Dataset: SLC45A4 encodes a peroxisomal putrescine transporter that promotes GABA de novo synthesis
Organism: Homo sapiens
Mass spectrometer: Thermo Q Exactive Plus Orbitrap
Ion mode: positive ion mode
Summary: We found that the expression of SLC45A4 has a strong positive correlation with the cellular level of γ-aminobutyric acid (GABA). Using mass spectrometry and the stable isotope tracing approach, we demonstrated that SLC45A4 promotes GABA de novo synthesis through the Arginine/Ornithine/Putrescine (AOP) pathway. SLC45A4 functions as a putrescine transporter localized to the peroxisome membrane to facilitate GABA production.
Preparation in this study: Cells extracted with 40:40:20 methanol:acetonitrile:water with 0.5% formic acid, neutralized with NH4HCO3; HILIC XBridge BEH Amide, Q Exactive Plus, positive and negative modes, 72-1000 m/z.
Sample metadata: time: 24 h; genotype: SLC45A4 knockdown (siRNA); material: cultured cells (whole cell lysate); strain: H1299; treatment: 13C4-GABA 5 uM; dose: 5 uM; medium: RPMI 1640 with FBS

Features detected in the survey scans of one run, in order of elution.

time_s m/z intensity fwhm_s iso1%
298 560.191 3.3e4 62 -
299 218.138 2.0e5 11 -
299 133.032 1.5e5 16 -
299 152.054 5.6e4 18 -
299 148.042 4.5e4 16 -
299 248.026 3.7e4 14 -
300 112.103 1.3e5 18 -
300 102.038 6.2e4 16 -
300 278.108 3.8e4 18 -
300 229.235 3.1e4 109 -
300 153.077 3.1e4 16 -
301 180.138 3.7e4 236 -
301 243.083 3.6e4 121 -
302 151.061 6.9e4 16 -
302 104.053 4.7e4 17 -
302 110.088 2.1e5 17 -
302 273.253 6.9e4 67 -
303 256.076 8.6e4 16 -
303 86.061 5.4e4 261 -
303 309.282 3.2e4 165 -
303 128.098 3.1e4 12 -
303 336.310 5.9e4 38 -
303 267.195 3.5e4 186 -
303 297.103 3.2e4 11 -
304 160.104 1.5e5 17 -
304 240.098 6.1e4 15 -
304 278.058 4.5e4 18 -
304 380.253 4.2e4 57 -
304 157.102 2.7e5 17 -
304 112.157 1.9e5 11 -
304 182.117 5.8e4 235 -
304 142.976 3.2e4 48 -
304 333.152 5.4e4 130 -
304 125.076 3.4e4 13 -
305 247.226 7.9e4 214 -
305 156.093 1.2e5 15 -
305 198.185 5.6e4 132 -
305 185.080 3.2e4 51 -
305 274.273 3.1e4 151 -
306 164.078 6.6e4 213 -
